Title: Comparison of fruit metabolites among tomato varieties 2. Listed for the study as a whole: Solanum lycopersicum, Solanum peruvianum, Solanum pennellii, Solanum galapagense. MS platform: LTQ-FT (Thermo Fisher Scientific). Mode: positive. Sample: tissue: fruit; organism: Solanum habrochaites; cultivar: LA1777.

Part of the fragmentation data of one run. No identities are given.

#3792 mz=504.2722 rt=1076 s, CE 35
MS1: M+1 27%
(153.1389 7%);
(165.0874 9%);
(195.0993 2%);
(222.1620 100%);
(223.2281 1%);
(236.2741 4%);
(239.1799 1%);
(252.1164 94%);
(253.2485 2%);
(266.1760 16%);
(283.2774 5%);
(292.3050 2%);
(293.2475 7%);
(310.3679 3%);
(322.3192 1%);
(323.3528 3%);
(340.1503 3%);
(486.2747 23%);
(487.2837 48%);
(488.2871 2%);
(489.2805 1%)

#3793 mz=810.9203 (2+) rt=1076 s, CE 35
(308.3192 4%);
(439.2346 3%);
(665.9920 20%);
(679.7847 54%);
(680.5135 45%);
(722.6252 22%);
(723.3986 4%);
(727.7153 5%);
(736.3120 100%);
(737.0383 79%);
(788.0848 25%);
(788.8735 5%);
(792.8643 6%);
(793.6254 11%);
(994.3281 8%);
(1065.4194 11%);
(1066.4480 7%);
(1164.4795 25%);
(1165.5018 16%);
(1166.6082 5%);
(1221.5289 10%);
(1222.5546 6%)

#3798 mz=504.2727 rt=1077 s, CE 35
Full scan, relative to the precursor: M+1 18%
(153.0461 7%);
(165.1209 10%);
(195.0837 2%);
(222.2012 100%);
(223.2538 1%);
(236.2378 4%);
(239.2119 1%);
(252.1812 96%);
(253.2646 3%);
(266.2179 17%);
(283.2325 5%);
(292.3346 2%);
(293.2756 6%);
(310.2030 3%);
(322.3068 1%);
(323.2542 1%);
(340.2558 3%);
(342.2298 3%);
(472.2613 1%);
(486.3080 23%);
(487.3379 40%);
(488.4937 2%)

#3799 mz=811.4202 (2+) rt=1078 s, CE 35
(666.3514 16%);
(680.1834 55%);
(680.9686 14%);
(722.9666 16%);
(727.7950 3%);
(728.4482 3%);
(736.7996 100%);
(737.5878 37%);
(788.3892 22%);
(789.1638 6%);
(793.7097 9%);
(794.4638 3%);
(801.8168 4%);
(802.4973 3%);
(995.5347 3%);
(1065.4398 4%);
(1066.4052 7%);
(1067.4995 2%);
(1164.4812 10%);
(1165.5010 19%);
(1166.4691 4%);
(1222.5425 8%)

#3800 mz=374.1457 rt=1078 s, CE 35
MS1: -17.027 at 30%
(145.0814 3%);
(163.2116 4%);
(177.0986 46%);
(180.0305 4%);
(195.0526 100%);
(212.0374 6%);
(338.1898 1%);
(338.9856 6%);
(355.9705 1%)

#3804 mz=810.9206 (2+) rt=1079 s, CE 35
(308.2901 2%);
(421.1744 2%);
(456.3273 2%);
(538.2713 2%);
(665.9910 14%);
(671.4122 2%);
(679.8902 29%);
(680.5386 24%);
(722.5505 12%);
(727.6540 5%);
(736.5789 100%);
(737.4337 7%);
(788.1008 17%);
(788.9974 2%);
(793.1182 7%);
(794.0566 5%);
(994.4169 3%);
(1065.4473 8%);
(1164.5295 18%);
(1165.5392 8%);
(1221.4584 7%);
(1222.5535 5%)

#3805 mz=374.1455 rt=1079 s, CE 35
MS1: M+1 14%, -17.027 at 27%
(145.1137 3%);
(163.1338 1%);
(177.0656 46%);
(180.1227 4%);
(195.0453 100%);
(211.8912 7%);
(338.3059 2%);
(339.0294 4%)

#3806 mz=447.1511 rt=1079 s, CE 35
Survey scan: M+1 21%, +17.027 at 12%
(163.0745 4%);
(193.0285 4%);
(195.0445 4%);
(255.2737 6%);
(257.1944 4%);
(273.0462 4%);
(285.2577 100%);
(307.2783 5%);
(316.2687 3%);
(341.9167 6%);
(345.1667 4%);
(350.8389 17%);
(365.1854 5%);
(397.8893 5%);
(403.4198 3%);
(404.1453 6%);
(427.0032 5%);
(428.1238 4%);
(429.2216 34%);
(430.2231 9%);
(433.4201 5%);
(438.3819 5%)

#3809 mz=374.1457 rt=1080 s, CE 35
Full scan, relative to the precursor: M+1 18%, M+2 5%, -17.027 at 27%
(145.1413 2%);
(177.1775 43%);
(180.1316 3%);
(195.0550 100%);
(211.9318 5%);
(339.1786 2%)

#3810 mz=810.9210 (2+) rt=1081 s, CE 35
(308.1901 4%);
(456.1379 5%);
(666.1182 19%);
(679.8007 49%);
(680.4391 43%);
(722.3400 14%);
(723.0764 13%);
(727.6752 9%);
(736.3018 100%);
(736.9375 87%);
(780.2053 5%);
(787.8542 16%);
(788.4636 22%);
(792.9948 8%);
(793.6989 13%);
(994.4560 6%);
(1065.5110 11%);
(1066.5398 7%);
(1164.5260 30%);
(1165.5421 15%);
(1221.4661 12%);
(1222.4722 8%)

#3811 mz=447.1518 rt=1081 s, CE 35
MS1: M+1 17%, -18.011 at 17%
(195.1024 9%);
(239.2531 17%);
(255.0822 35%);
(285.1665 100%);
(314.1018 16%);
(336.2256 17%);
(350.9029 65%);
(378.9678 19%);
(383.2566 9%);
(384.4559 10%);
(395.2267 24%);
(401.0775 43%);
(403.7616 14%);
(411.1488 16%);
(413.8974 21%);
(415.2893 9%);
(420.3124 22%);
(429.2398 94%);
(430.7596 21%);
(432.1906 15%);
(438.1912 54%);
(438.8508 26%)

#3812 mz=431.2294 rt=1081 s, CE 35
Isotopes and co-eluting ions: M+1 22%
(163.1173 57%);
(179.0144 29%);
(180.1408 34%);
(237.1147 38%);
(243.0500 28%);
(251.2589 42%);
(255.2614 100%);
(269.2624 26%);
(284.2283 44%);
(364.3146 39%);
(377.3429 30%);
(381.9333 34%);
(385.1328 32%);
(385.8401 48%);
(395.2639 61%);
(399.2324 63%);
(404.1168 32%);
(413.1947 93%);
(414.1650 27%);
(414.7809 43%);
(416.6585 28%);
(422.9173 71%)

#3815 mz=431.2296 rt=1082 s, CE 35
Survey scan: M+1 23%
(163.1824 20%);
(179.0351 18%);
(180.1632 14%);
(181.0121 28%);
(237.1055 15%);
(254.1812 11%);
(255.1304 30%);
(333.1241 10%);
(342.1157 16%);
(344.2188 11%);
(371.2234 17%);
(374.4210 14%);
(386.3334 17%);
(395.2276 12%);
(399.2069 55%);
(410.0003 19%);
(411.4688 13%);
(413.1786 100%);
(414.2216 15%);
(415.2460 11%);
(421.7954 40%);
(423.2870 13%)

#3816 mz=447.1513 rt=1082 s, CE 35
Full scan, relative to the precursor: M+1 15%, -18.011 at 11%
(162.1983 7%);
(195.2020 10%);
(201.1283 7%);
(267.1787 9%);
(268.2892 8%);
(285.0342 29%);
(309.3549 8%);
(330.2796 9%);
(350.8009 100%);
(356.4354 17%);
(359.2821 31%);
(378.8434 38%);
(382.1956 16%);
(387.2177 9%);
(389.8362 29%);
(391.3019 7%);
(403.3896 9%);
(404.2953 27%);
(413.0398 13%);
(419.1763 18%);
(429.2159 20%);
(437.9509 51%)

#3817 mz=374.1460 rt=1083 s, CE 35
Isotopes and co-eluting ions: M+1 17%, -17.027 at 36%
(177.0666 50%);
(180.1035 5%);
(195.0463 100%);
(212.0011 6%);
(339.1242 3%);
(356.3729 2%)

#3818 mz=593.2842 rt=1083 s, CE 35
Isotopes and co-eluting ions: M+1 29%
(233.1986 8%);
(250.2147 4%);
(413.1918 7%);
(430.9918 7%);
(439.2734 12%);
(440.2825 31%);
(458.1331 9%);
(472.6883 4%);
(479.2830 4%);
(487.1181 5%);
(497.3218 7%);
(504.4543 13%);
(505.1697 4%);
(540.5411 8%);
(556.9890 8%);
(558.3121 7%);
(560.7007 16%);
(574.5083 23%);
(575.2045 100%);
(577.9169 5%);
(583.7917 6%);
(584.4030 6%)

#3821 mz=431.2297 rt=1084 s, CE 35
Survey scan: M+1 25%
(137.0599 12%);
(178.9387 21%);
(181.1809 17%);
(225.2010 11%);
(227.1943 9%);
(233.2935 11%);
(251.2830 9%);
(255.2105 31%);
(297.0087 18%);
(300.2046 16%);
(310.9494 17%);
(317.3128 42%);
(338.0588 11%);
(342.3794 27%);
(349.7314 12%);
(363.4409 10%);
(365.8075 11%);
(384.7614 23%);
(399.1939 69%);
(408.1170 18%);
(413.2877 100%);
(422.1436 75%)

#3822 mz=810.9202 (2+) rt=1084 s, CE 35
(308.1874 4%);
(665.9827 21%);
(679.7897 57%);
(680.4690 36%);
(722.3062 13%);
(722.9681 10%);
(727.6418 9%);
(728.5151 4%);
(736.2806 100%);
(736.9828 88%);
(788.1345 32%);
(788.8830 4%);
(793.1610 11%);
(793.7899 6%);
(801.5543 7%);
(994.3726 5%);
(1065.3997 14%);
(1066.4757 9%);
(1164.4530 28%);
(1165.5099 15%);
(1221.4451 11%);
(1222.3831 6%)

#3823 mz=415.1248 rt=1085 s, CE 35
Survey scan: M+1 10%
(147.0546 21%);
(232.7988 24%);
(259.2637 20%);
(283.3190 19%);
(322.7800 53%);
(325.2771 16%);
(327.9362 18%);
(342.1354 20%);
(347.0889 56%);
(352.9791 27%);
(365.7361 41%);
(369.0805 41%);
(378.2843 37%);
(380.1296 67%);
(383.0277 22%);
(384.2674 30%);
(394.6780 14%);
(396.8408 93%);
(398.0916 18%);
(402.4940 28%);
(405.7370 100%);
(406.8606 17%)

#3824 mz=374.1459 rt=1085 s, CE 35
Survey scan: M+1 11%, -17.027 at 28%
(145.0255 3%);
(163.1972 3%);
(177.1325 51%);
(180.0842 5%);
(195.1183 100%);
(211.8288 4%);
(257.2036 1%);
(292.2510 2%);
(310.2065 49%);
(322.0560 1%);
(327.9463 3%);
(338.3162 7%);
(339.1155 5%);
(345.7305 3%);
(347.2210 2%);
(352.8098 3%);
(355.2805 1%);
(356.3701 7%);
(358.7364 8%);
(363.8013 2%);
(364.9720 11%)

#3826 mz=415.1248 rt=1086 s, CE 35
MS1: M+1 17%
(174.1964 17%);
(238.7819 27%);
(243.1862 18%);
(253.2444 57%);
(254.3056 60%);
(291.9258 14%);
(297.3068 15%);
(305.2098 44%);
(323.1646 51%);
(334.2886 15%);
(339.6875 27%);
(350.9161 50%);
(355.2860 20%);
(369.0586 14%);
(370.7614 14%);
(379.1444 27%);
(384.2803 21%);
(388.4142 21%);
(394.2633 19%);
(397.3006 100%);
(399.2610 33%);
(407.3433 26%)

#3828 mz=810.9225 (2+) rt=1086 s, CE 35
(665.7710 6%);
(666.4722 7%);
(680.0334 51%);
(680.9219 6%);
(722.5958 12%);
(727.6930 6%);
(736.5815 100%);
(737.3866 10%);
(787.8091 12%);
(788.4170 9%);
(793.1396 7%);
(794.0068 3%);
(801.6343 4%);
(994.4979 3%);
(995.4149 2%);
(1065.3909 8%);
(1066.4253 5%);
(1164.5234 17%);
(1165.5413 10%);
(1166.5078 3%);
(1221.5000 6%);
(1222.5658 6%)

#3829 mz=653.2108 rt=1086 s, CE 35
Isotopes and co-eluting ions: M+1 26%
(410.2754 16%);
(472.8917 19%);
(488.5364 22%);
(491.3659 18%);
(526.8842 27%);
(535.1227 40%);
(540.3328 27%);
(555.3531 21%);
(556.6750 32%);
(572.3861 23%);
(582.2145 24%);
(589.3217 19%);
(607.2472 20%);
(614.4254 16%);
(615.2004 27%);
(617.3074 16%);
(621.3231 54%);
(635.3401 100%);
(636.5314 38%);
(637.3038 54%);
(639.0129 18%);
(644.0273 26%)

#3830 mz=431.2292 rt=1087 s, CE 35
(179.0010 17%);
(253.2203 25%);
(255.3035 13%);
(268.9038 12%);
(317.1088 62%);
(340.9216 16%);
(352.2102 13%);
(353.3431 11%);
(355.1060 19%);
(358.6542 13%);
(365.7672 15%);
(367.3526 19%);
(385.2283 20%);
(387.1210 13%);
(393.0995 14%);
(395.3141 33%);
(399.2178 11%);
(411.4784 14%);
(413.3674 100%);
(414.4012 26%);
(421.8244 23%);
(422.8717 13%)

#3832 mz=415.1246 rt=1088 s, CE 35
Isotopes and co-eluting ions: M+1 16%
(147.1530 23%);
(231.1682 25%);
(234.2962 15%);
(239.1421 25%);
(253.2115 53%);
(254.2339 21%);
(309.3330 10%);
(316.2280 9%);
(323.2275 59%);
(326.8094 26%);
(345.9298 14%);
(369.0720 18%);
(371.3220 30%);
(377.1855 12%);
(379.1953 18%);
(382.0991 13%);
(383.4026 44%);
(393.3089 17%);
(396.4019 28%);
(397.2877 100%);
(397.9145 18%);
(405.8464 56%)

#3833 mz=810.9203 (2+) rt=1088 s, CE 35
(666.0117 13%);
(671.3087 2%);
(680.0445 49%);
(680.9224 5%);
(722.5676 13%);
(727.6911 5%);
(728.4196 2%);
(736.5644 100%);
(737.4427 7%);
(787.8289 9%);
(788.4726 13%);
(793.2132 11%);
(793.9891 4%);
(801.9476 2%);
(994.3914 5%);
(1065.4084 8%);
(1066.5149 3%);
(1164.4565 15%);
(1165.5260 11%);
(1166.6821 2%);
(1221.5061 8%);
(1222.5405 3%)

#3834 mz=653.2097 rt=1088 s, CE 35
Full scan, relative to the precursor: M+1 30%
(339.3575 16%);
(427.2426 19%);
(442.9982 18%);
(451.7853 17%);
(460.8563 21%);
(491.2047 37%);
(512.9961 20%);
(538.4655 18%);
(547.9269 20%);
(553.8839 26%);
(555.5099 20%);
(556.5821 30%);
(557.3730 34%);
(572.1478 36%);
(572.8317 21%);
(607.2436 50%);
(609.3306 34%);
(621.4417 24%);
(627.7903 20%);
(635.3141 100%);
(637.3127 50%);
(642.4625 39%)

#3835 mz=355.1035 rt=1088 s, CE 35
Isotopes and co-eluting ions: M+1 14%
(117.0906 2%);
(135.0973 3%);
(145.0107 4%);
(147.0570 2%);
(163.1021 100%);
(177.1624 1%);
(211.0091 2%);
(252.2099 2%);
(265.0138 2%);
(273.7025 2%);
(286.0183 1%);
(306.2678 2%);
(309.8716 9%);
(311.3290 1%);
(320.8156 3%);
(323.1000 1%);
(337.1533 8%);
(340.2032 2%);
(343.2905 2%);
(345.7734 2%);
(348.6650 5%);
(350.0695 2%)

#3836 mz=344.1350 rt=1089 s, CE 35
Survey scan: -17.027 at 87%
(134.1722 4%);
(156.1096 15%);
(178.0168 6%);
(180.1202 4%);
(182.0698 14%);
(248.0306 6%);
(253.0142 5%);
(276.1709 22%);
(278.2030 13%);
(288.2424 6%);
(290.2259 8%);
(298.1718 8%);
(302.0409 6%);
(308.2330 55%);
(312.6883 5%);
(315.8527 8%);
(321.3246 12%);
(326.2510 100%);
(327.3152 14%);
(329.7667 12%);
(335.0234 26%);
(335.8248 14%)

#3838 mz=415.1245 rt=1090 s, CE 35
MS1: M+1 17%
(147.0695 43%);
(178.0430 15%);
(238.8509 38%);
(253.1155 23%);
(254.2330 90%);
(266.1971 29%);
(323.2621 85%);
(325.1796 19%);
(347.0027 22%);
(349.8799 37%);
(370.3059 16%);
(375.1994 23%);
(383.1508 50%);
(393.7031 22%);
(396.4868 54%);
(397.2806 85%);
(398.2357 27%);
(399.6634 57%);
(402.9334 22%);
(404.3822 28%);
(406.1292 100%);
(406.8605 21%)

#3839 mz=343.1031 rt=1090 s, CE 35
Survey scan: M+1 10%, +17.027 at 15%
(165.0003 34%);
(236.0507 27%);
(237.9185 11%);
(245.0714 14%);
(251.0565 13%);
(259.2285 11%);
(271.1083 26%);
(275.2054 15%);
(281.1591 34%);
(283.2006 20%);
(293.1246 11%);
(296.0247 10%);
(299.0078 35%);
(299.8065 24%);
(315.3824 23%);
(318.0486 16%);
(320.7869 30%);
(321.9644 15%);
(325.3010 100%);
(326.7424 37%);
(334.1710 81%);
(335.1273 49%)

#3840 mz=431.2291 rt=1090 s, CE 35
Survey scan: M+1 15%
(129.0788 19%);
(215.0750 15%);
(225.1932 21%);
(237.1850 28%);
(243.2180 21%);
(334.8369 75%);
(336.3926 21%);
(343.9124 32%);
(346.2316 18%);
(359.1987 44%);
(366.3799 23%);
(369.9426 19%);
(371.3458 18%);
(382.0451 28%);
(385.4147 32%);
(386.2251 38%);
(395.0825 26%);
(399.3423 21%);
(407.8021 24%);
(413.0945 100%);
(422.1378 49%);
(422.7707 42%)

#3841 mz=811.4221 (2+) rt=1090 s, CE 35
(308.3600 2%);
(666.1919 9%);
(666.8275 3%);
(679.9617 10%);
(680.5688 36%);
(722.9044 12%);
(728.0063 2%);
(728.6498 2%);
(736.9721 100%);
(788.5097 16%);
(789.4250 2%);
(793.7177 8%);
(802.0616 2%);
(995.4102 3%);
(1065.6232 3%);
(1066.5000 4%);
(1067.4347 2%);
(1164.5774 6%);
(1165.4973 13%);
(1166.5510 4%);
(1222.5245 5%);
(1223.4813 3%)

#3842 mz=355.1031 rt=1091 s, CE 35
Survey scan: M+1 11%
(163.1109 100%);
(193.2120 9%);
(221.1247 3%);
(224.0224 4%);
(240.0766 4%);
(272.1388 4%);
(272.8193 7%);
(296.8872 4%);
(302.7661 5%);
(309.0847 5%);
(310.1035 22%);
(313.1141 4%);
(319.2853 13%);
(323.0585 7%);
(332.7431 3%);
(337.0883 12%);
(338.0719 6%);
(338.7669 4%);
(339.9392 5%);
(341.3289 4%);
(345.7239 6%);
(346.3603 24%)

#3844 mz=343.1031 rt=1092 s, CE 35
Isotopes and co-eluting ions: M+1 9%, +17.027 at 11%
(227.0204 7%);
(229.2532 8%);
(237.0074 4%);
(242.7299 6%);
(251.1030 16%);
(253.1063 6%);
(271.2790 4%);
(272.1702 7%);
(275.0983 32%);
(297.3558 10%);
(298.7348 25%);
(299.7109 7%);
(301.0820 9%);
(302.1246 6%);
(307.2361 9%);
(312.8315 4%);
(314.1497 17%);
(315.1982 12%);
(316.1508 9%);
(321.7991 11%);
(325.2018 100%);
(326.3723 8%)

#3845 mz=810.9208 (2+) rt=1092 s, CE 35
(308.2025 3%);
(456.1792 2%);
(665.9924 12%);
(671.7396 2%);
(680.0118 51%);
(680.9357 5%);
(722.5964 14%);
(727.6248 8%);
(736.5593 100%);
(737.4144 10%);
(788.0419 20%);
(793.0860 10%);
(794.0752 3%);
(801.5364 3%);
(994.3481 4%);
(1065.4204 8%);
(1066.4683 4%);
(1164.5393 17%);
(1165.5159 9%);
(1166.6011 2%);
(1221.5356 9%);
(1222.5100 4%)

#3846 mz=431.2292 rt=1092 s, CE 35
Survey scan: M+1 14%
(243.1801 17%);
(255.0177 20%);
(269.2675 19%);
(325.1311 54%);
(340.8939 13%);
(342.0367 14%);
(343.0759 67%);
(343.9488 16%);
(349.7238 22%);
(357.0381 28%);
(363.6713 14%);
(374.3169 13%);
(381.7467 77%);
(382.6648 15%);
(385.3341 15%);
(386.2655 18%);
(387.2237 22%);
(413.1393 95%);
(414.2770 31%);
(415.2068 15%);
(422.0274 100%);
(423.0551 37%)

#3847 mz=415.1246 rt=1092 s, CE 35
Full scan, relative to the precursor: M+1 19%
(158.1413 6%);
(200.9733 9%);
(205.9683 7%);
(222.2808 6%);
(254.1697 32%);
(285.2433 11%);
(325.3129 7%);
(328.0642 11%);
(346.9510 13%);
(348.8308 7%);
(349.9346 43%);
(369.0647 15%);
(370.2740 10%);
(372.1797 10%);
(373.8174 8%);
(383.1526 6%);
(385.0200 12%);
(385.6999 7%);
(397.1115 66%);
(398.2231 19%);
(405.7934 100%);
(407.3267 12%)

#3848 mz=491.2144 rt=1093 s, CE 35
(167.1336 58%);
(205.1714 20%);
(207.2009 21%);
(222.1239 8%);
(276.1222 14%);
(278.1562 8%);
(293.0614 43%);
(294.2561 22%);
(295.1596 100%);
(325.1580 6%);
(329.0230 47%);
(355.0197 6%);
(385.3779 10%);
(395.1819 6%);
(409.3251 8%);
(416.9823 5%);
(453.3209 5%);
(455.3517 7%);
(473.2005 49%);
(474.2474 18%);
(481.9313 13%);
(482.8901 8%)

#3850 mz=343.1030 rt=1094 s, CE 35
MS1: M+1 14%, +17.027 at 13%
(177.2278 13%);
(222.0856 14%);
(226.8562 12%);
(244.8981 16%);
(250.9902 13%);
(254.0939 17%);
(255.2385 18%);
(261.7130 29%);
(267.2140 14%);
(269.1416 15%);
(278.2212 21%);
(279.9496 12%);
(283.1818 22%);
(286.2645 15%);
(297.1781 14%);
(299.2956 33%);
(314.9876 14%);
(315.9931 15%);
(325.0794 100%);
(326.2408 16%);
(334.1882 72%);
(334.8629 26%)

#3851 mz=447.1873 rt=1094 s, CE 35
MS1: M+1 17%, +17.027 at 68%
(145.0193 17%);
(284.9890 27%);
(314.7311 18%);
(316.0681 31%);
(334.1088 11%);
(335.1720 16%);
(357.0288 48%);
(364.7182 25%);
(382.3758 23%);
(385.9471 20%);
(396.3008 21%);
(405.0746 13%);
(406.4785 15%);
(410.0714 21%);
(411.4228 55%);
(412.1845 19%);
(418.1226 72%);
(428.8706 81%);
(429.5142 26%);
(430.8332 62%);
(432.1820 14%);
(437.7814 100%)

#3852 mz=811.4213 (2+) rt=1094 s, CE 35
(666.3871 20%);
(680.4102 66%);
(681.4276 5%);
(722.9609 16%);
(728.0732 6%);
(736.7706 100%);
(737.4737 40%);
(780.0953 3%);
(788.5344 24%);
(793.6063 10%);
(794.4586 3%);
(801.8810 2%);
(802.4811 2%);
(995.6218 4%);
(1065.4363 5%);
(1066.4523 9%);
(1164.4569 9%);
(1165.4885 22%);
(1166.4622 7%);
(1221.5474 3%);
(1222.5394 8%);
(1223.5999 3%)

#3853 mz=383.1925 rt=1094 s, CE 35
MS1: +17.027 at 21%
(209.2427 5%);
(236.2637 7%);
(251.2451 2%);
(252.2553 1%);
(253.2917 2%);
(295.2422 2%);
(301.7050 1%);
(313.9857 12%);
(315.0706 32%);
(339.2812 1%);
(339.9506 1%);
(360.2780 1%);
(365.1032 7%);
(366.1872 4%);
(374.4170 100%);
(375.4055 4%)

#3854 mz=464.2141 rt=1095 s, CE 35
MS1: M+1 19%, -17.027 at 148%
(144.9836 11%);
(147.1363 2%);
(163.1032 21%);
(171.0562 2%);
(185.1904 3%);
(189.0836 5%);
(201.2222 3%);
(213.2005 2%);
(219.0792 4%);
(231.0660 11%);
(249.1187 9%);
(266.9695 3%);
(271.0666 4%);
(285.0354 100%);
(288.9288 5%);
(302.1803 2%);
(324.9424 44%);
(420.1798 1%);
(445.8942 2%);
(446.5451 4%)

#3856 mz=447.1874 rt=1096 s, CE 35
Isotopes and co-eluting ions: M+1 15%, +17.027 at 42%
(137.1569 11%);
(202.8592 9%);
(231.2575 25%);
(240.9973 12%);
(243.1155 8%);
(285.2254 45%);
(306.3033 10%);
(310.3396 20%);
(320.1491 31%);
(334.3144 16%);
(335.1167 7%);
(361.2849 12%);
(368.7871 16%);
(390.2632 22%);
(400.7889 46%);
(403.3878 15%);
(405.0239 12%);
(419.9437 7%);
(429.2025 100%);
(433.1628 28%);
(437.9448 53%);
(438.8927 18%)

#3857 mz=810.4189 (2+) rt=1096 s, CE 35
(308.2662 2%);
(456.3272 2%);
(666.0158 10%);
(680.0919 45%);
(680.9520 5%);
(722.5794 12%);
(727.7077 5%);
(728.4440 2%);
(736.5638 100%);
(737.4362 7%);
(788.0822 16%);
(788.9847 2%);
(793.2579 7%);
(794.1230 2%);
(801.6254 3%);
(994.3794 3%);
(1065.4531 8%);
(1066.5437 4%);
(1164.4543 15%);
(1165.5552 8%);
(1221.5684 7%);
(1222.5027 4%)

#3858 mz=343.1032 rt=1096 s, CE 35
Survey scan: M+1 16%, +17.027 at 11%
(175.1781 6%);
(196.2191 6%);
(226.9193 6%);
(243.1087 8%);
(252.2493 15%);
(275.1380 13%);
(277.9850 7%);
(278.7206 7%);
(280.0427 11%);
(281.1306 11%);
(290.1193 5%);
(297.2422 8%);
(307.0275 10%);
(311.3093 8%);
(313.2465 5%);
(315.1823 14%);
(321.2924 6%);
(325.1337 100%);
(326.0860 15%);
(328.1957 6%);
(334.0449 38%);
(335.1062 25%)

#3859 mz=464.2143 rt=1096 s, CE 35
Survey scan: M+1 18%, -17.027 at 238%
(145.1349 10%);
(147.1421 2%);
(162.9545 25%);
(171.0668 2%);
(185.1442 2%);
(189.0344 6%);
(201.1347 3%);
(203.1023 2%);
(213.0320 2%);
(219.1859 6%);
(231.1743 14%);
(249.0861 8%);
(267.1576 3%);
(271.0471 7%);
(285.1196 100%);
(288.8730 6%);
(302.3679 2%);
(324.9294 48%);
(446.0982 3%);
(446.7549 3%)

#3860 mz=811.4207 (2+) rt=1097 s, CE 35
(456.2117 3%);
(666.1707 13%);
(666.9473 4%);
(680.2273 49%);
(680.9781 20%);
(722.8107 12%);
(723.4223 5%);
(727.9893 7%);
(736.8126 100%);
(737.4896 39%);
(788.5276 20%);
(793.6331 9%);
(794.5630 3%);
(802.0007 4%);
(995.5225 3%);
(1065.5233 4%);
(1066.4524 5%);
(1067.6411 3%);
(1164.4438 6%);
(1165.4899 20%);
(1166.5420 8%);
(1222.6067 8%)

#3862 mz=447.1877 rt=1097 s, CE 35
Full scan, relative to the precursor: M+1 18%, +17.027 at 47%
(149.1618 34%);
(279.0725 21%);
(285.3373 20%);
(309.0110 19%);
(314.2111 35%);
(315.2730 23%);
(350.7396 68%);
(353.9955 18%);
(359.0486 28%);
(360.6641 40%);
(378.7041 26%);
(381.2350 34%);
(387.1377 47%);
(394.8164 46%);
(402.8115 23%);
(409.7510 31%);
(410.8069 17%);
(412.1611 24%);
(421.3938 14%);
(425.3005 18%);
(429.2826 100%);
(437.6633 93%)

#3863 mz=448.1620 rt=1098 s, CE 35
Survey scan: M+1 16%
(286.1740 100%)

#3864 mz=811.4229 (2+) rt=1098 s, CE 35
(666.5035 16%);
(679.8124 9%);
(680.5053 42%);
(681.3627 4%);
(722.9937 16%);
(728.0959 5%);
(736.8225 100%);
(737.5544 23%);
(779.5359 3%);
(788.3148 16%);
(788.9539 8%);
(793.6423 8%);
(802.0807 5%);
(995.5197 4%);
(1065.4004 3%);
(1066.4978 7%);
(1164.5125 9%);
(1165.5706 15%);
(1166.5563 6%);
(1221.5616 3%);
(1222.5295 9%);
(1223.6104 4%)

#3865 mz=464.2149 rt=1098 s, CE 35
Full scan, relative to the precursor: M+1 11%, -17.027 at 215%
(145.0410 13%);
(147.0731 1%);
(162.9743 22%);
(167.2026 1%);
(171.1342 2%);
(177.1380 1%);
(185.2136 1%);
(189.0843 4%);
(201.1010 3%);
(213.0945 1%);
(219.1365 4%);
(231.1738 10%);
(249.0419 9%);
(267.0860 3%);
(270.9753 4%);
(284.9132 100%);
(288.9523 6%);
(302.3003 2%);
(324.3984 6%);
(325.0518 34%);
(446.2227 3%);
(446.8270 2%)

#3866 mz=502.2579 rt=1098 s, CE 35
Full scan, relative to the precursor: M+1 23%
(163.1314 10%);
(193.2014 4%);
(220.1359 73%);
(222.1535 9%);
(236.1959 2%);
(239.2697 2%);
(250.1328 16%);
(252.2880 5%);
(266.2470 9%);
(291.1961 5%);
(293.3623 15%);
(310.2260 100%);
(322.3226 4%);
(323.3279 6%);
(340.2296 69%);
(365.2200 1%);
(403.2381 2%);
(421.0320 2%);
(470.3545 12%);
(484.3200 15%);
(485.2642 30%);
(486.3755 2%)

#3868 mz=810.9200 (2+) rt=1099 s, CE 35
(308.1859 3%);
(666.1271 21%);
(679.8463 38%);
(680.5636 35%);
(722.5773 19%);
(727.5802 7%);
(728.4839 4%);
(736.3737 100%);
(736.9922 73%);
(788.3632 29%);
(792.7184 4%);
(793.6408 10%);
(801.7857 3%);
(994.4111 5%);
(995.4329 4%);
(1065.4810 11%);
(1066.4810 6%);
(1164.4624 22%);
(1165.5425 16%);
(1166.5785 3%);
(1221.5115 10%);
(1222.5023 5%)

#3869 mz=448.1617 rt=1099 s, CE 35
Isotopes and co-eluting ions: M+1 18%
(286.1502 100%)

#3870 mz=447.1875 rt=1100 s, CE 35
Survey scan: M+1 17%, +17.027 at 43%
(273.2437 6%);
(285.1821 62%);
(315.0474 10%);
(332.9057 14%);
(340.9201 4%);
(351.0595 28%);
(359.0456 5%);
(360.2604 17%);
(364.3319 11%);
(373.2818 5%);
(376.2138 9%);
(390.1961 7%);
(396.8549 17%);
(399.3177 7%);
(413.2003 40%);
(414.1443 5%);
(415.2485 7%);
(420.1852 13%);
(429.1454 100%);
(430.0561 25%);
(430.7274 35%);
(438.4492 47%)

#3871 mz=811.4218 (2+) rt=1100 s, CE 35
(666.2283 15%);
(666.9064 4%);
(671.8624 2%);
(680.2415 53%);
(680.9670 14%);
(722.8849 12%);
(723.6818 2%);
(728.0198 6%);
(736.4703 22%);
(737.0804 100%);
(788.4958 23%);
(793.5834 11%);
(802.1683 6%);
(994.5817 3%);
(995.4566 4%);
(1066.5255 9%);
(1164.5005 5%);
(1165.5078 20%);
(1166.5442 5%);
(1221.6859 4%);
(1222.5659 7%);
(1223.5056 2%)

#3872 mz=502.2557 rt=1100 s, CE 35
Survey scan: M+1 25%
(163.0406 8%);
(165.0747 2%);
(192.9926 4%);
(220.1899 55%);
(222.1332 30%);
(234.2534 2%);
(239.1451 6%);
(250.2448 10%);
(252.2421 26%);
(264.2503 2%);
(266.2065 6%);
(291.1799 4%);
(292.1249 2%);
(293.1652 27%);
(310.3456 100%);
(322.3812 2%);
(323.2728 6%);
(336.3179 5%);
(340.2787 58%);
(470.2305 12%);
(484.3824 15%);
(485.3759 20%)

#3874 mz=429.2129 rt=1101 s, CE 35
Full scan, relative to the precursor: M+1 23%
(179.1289 19%);
(222.0053 27%);
(267.2102 20%);
(283.0888 18%);
(296.1187 14%);
(297.9795 18%);
(309.0536 39%);
(314.1185 41%);
(332.6597 24%);
(333.3052 46%);
(334.3326 14%);
(336.2285 30%);
(356.2432 22%);
(383.2750 47%);
(385.1663 44%);
(393.3888 38%);
(399.4184 26%);
(411.1040 100%);
(412.0653 31%);
(413.1084 43%);
(414.2088 17%);
(419.8576 70%)

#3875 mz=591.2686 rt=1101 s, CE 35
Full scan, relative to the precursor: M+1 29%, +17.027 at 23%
(266.7181 11%);
(399.3959 10%);
(411.1108 18%);
(428.6587 33%);
(429.3718 44%);
(466.9830 7%);
(495.8903 6%);
(501.0465 8%);
(505.3288 6%);
(509.9855 12%);
(510.9668 9%);
(547.3550 11%);
(548.3115 5%);
(553.2288 5%);
(555.2595 11%);
(558.3082 6%);
(559.4969 18%);
(568.7403 5%);
(570.3871 5%);
(573.1863 100%);
(574.4600 17%);
(575.5565 6%)

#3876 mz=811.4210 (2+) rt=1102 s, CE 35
(666.2366 12%);
(666.9963 4%);
(680.2251 40%);
(681.0995 13%);
(722.7783 13%);
(723.5869 4%);
(728.1671 4%);
(736.9135 100%);
(737.8574 5%);
(788.4990 21%);
(793.2983 4%);
(793.9777 6%);
(802.1852 3%);
(995.4305 3%);
(1065.3175 3%);
(1066.4609 6%);
(1067.4354 2%);
(1164.5521 6%);
(1165.5323 17%);
(1166.5477 7%);
(1221.7783 4%);
(1222.5500 5%)

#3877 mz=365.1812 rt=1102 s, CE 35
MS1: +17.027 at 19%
(151.0011 6%);
(175.1242 7%);
(184.1224 9%);
(185.0411 33%);
(202.1968 13%);
(203.1179 43%);
(226.1035 8%);
(259.2444 8%);
(262.2000 10%);
(276.1840 9%);
(283.1840 59%);
(284.2210 6%);
(300.9365 21%);
(319.0686 11%);
(320.0948 6%);
(333.0055 11%);
(337.1327 9%);
(345.2818 7%);
(347.2671 100%);
(348.1863 48%);
(350.0856 6%);
(354.9320 6%)
